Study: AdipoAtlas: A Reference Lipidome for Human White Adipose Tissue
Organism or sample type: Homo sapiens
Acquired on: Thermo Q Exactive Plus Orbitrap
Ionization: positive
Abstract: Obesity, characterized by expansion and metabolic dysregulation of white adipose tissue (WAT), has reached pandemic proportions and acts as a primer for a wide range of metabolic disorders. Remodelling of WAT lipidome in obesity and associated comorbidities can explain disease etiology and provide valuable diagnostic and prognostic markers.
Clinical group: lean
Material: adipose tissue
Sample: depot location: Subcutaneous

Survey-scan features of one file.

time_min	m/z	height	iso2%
5.14	193.986	1.3e6	-
5.15	656.459	3.9e5	-
5.15	210.029	3.5e5	-
5.15	218.975	2.3e5	-
5.16	755.997	8.7e5	-
5.16	769.511	5.3e5	-
5.16	421.752	4.3e5	-
5.16	782.519	2.7e5	-
5.16	504.368	2.5e5	-
5.16	198.997	2.3e5	-
5.18	256.191	2.6e5	-
5.19	214.085	4.5e5	-
5.20	430.767	5.9e5	-
5.20	425.753	4.4e5	-
5.20	303.105	4.4e5	-
5.20	554.328	2.9e5	-
5.20	744.459	2.6e5	-
5.21	298.150	7.0e5	-
5.21	828.517	2.6e5	-
5.22	414.762	2.5e5	-
5.23	321.290	7.6e5	-
5.23	214.095	3.9e5	-
5.24	423.777	2.0e6	-
5.25	153.114	1.0e6	-
5.25	151.098	9.2e5	-
5.25	165.114	6.8e5	-
5.25	163.098	6.5e5	-
5.25	178.109	4.3e5	-
5.25	192.125	4.2e5	-
5.26	466.289	9.4e5	-
5.27	500.290	2.5e5	-
5.28	214.096	3.7e5	-
5.28	422.253	2.3e5	-
5.28	468.265	2.2e5	-
5.29	719.968	2.5e6	-
5.29	628.427	1.2e6	7
5.29	559.319	4.7e5	-
5.29	756.499	4.1e5	-
5.29	783.021	2.9e5	-
5.29	724.924	2.3e5	-
5.30	499.287	9.6e5	-
5.30	184.145	5.6e5	-
5.30	467.764	4.8e5	-
5.30	581.301	3.4e5	-
5.30	633.383	2.6e5	-
5.30	746.435	2.4e5	-
5.30	456.773	2.2e5	-
5.32	236.986	2.4e5	-
5.33	153.114	4.4e5	-
5.33	274.202	4.0e5	-
5.33	151.098	3.5e5	-
5.35	443.765	3.9e5	-
5.35	792.026	3.0e5	-
5.35	216.094	2.8e5	-
5.36	427.390	8.0e5	-
5.36	453.281	2.7e5	-
5.36	176.023	2.6e6	-
5.36	217.050	1.8e6	-
5.36	425.374	2.2e5	-
5.38	421.260	8.7e5	-
5.38	214.095	4.0e5	-
5.39	214.084	3.7e5	-
5.41	199.189	9.6e5	-
5.42	452.278	1.8e6	-
5.42	466.330	1.2e6	-
5.42	151.098	4.3e5	-
5.42	153.114	3.7e5	-
5.42	163.098	2.9e5	-
5.42	165.114	2.5e5	-
5.43	500.666	3.4e5	-
5.46	178.134	7.6e5	10
5.47	239.106	2.3e5	-
5.47	689.560	2.2e5	-
5.48	464.314	9.0e5	-
5.48	743.958	3.2e5	-
5.48	194.118	2.4e5	-
5.49	399.359	1.1e6	-
5.49	193.002	2.5e5	-
5.51	153.114	7.4e5	-
5.51	151.098	6.9e5	-
5.51	163.098	4.6e5	-
5.51	165.114	4.2e5	-
5.51	178.109	3.5e5	-
5.51	190.109	3.1e5	-
5.51	192.125	2.5e5	-
5.53	661.529	3.2e5	-
5.54	438.298	1.7e6	5
5.54	298.150	1.4e6	-
5.54	303.105	8.8e5	-
5.55	519.043	2.7e5	-
5.55	500.331	3.8e5	-
5.58	159.031	3.0e5	-
5.59	153.114	4.3e5	-
5.59	524.685	2.8e5	-
5.60	214.095	4.0e5	-
5.62	742.984	3.8e5	-
5.63	445.289	2.6e6	-
5.63	393.309	3.5e5	-
5.64	764.997	3.0e5	-
5.65	371.327	2.5e6	-
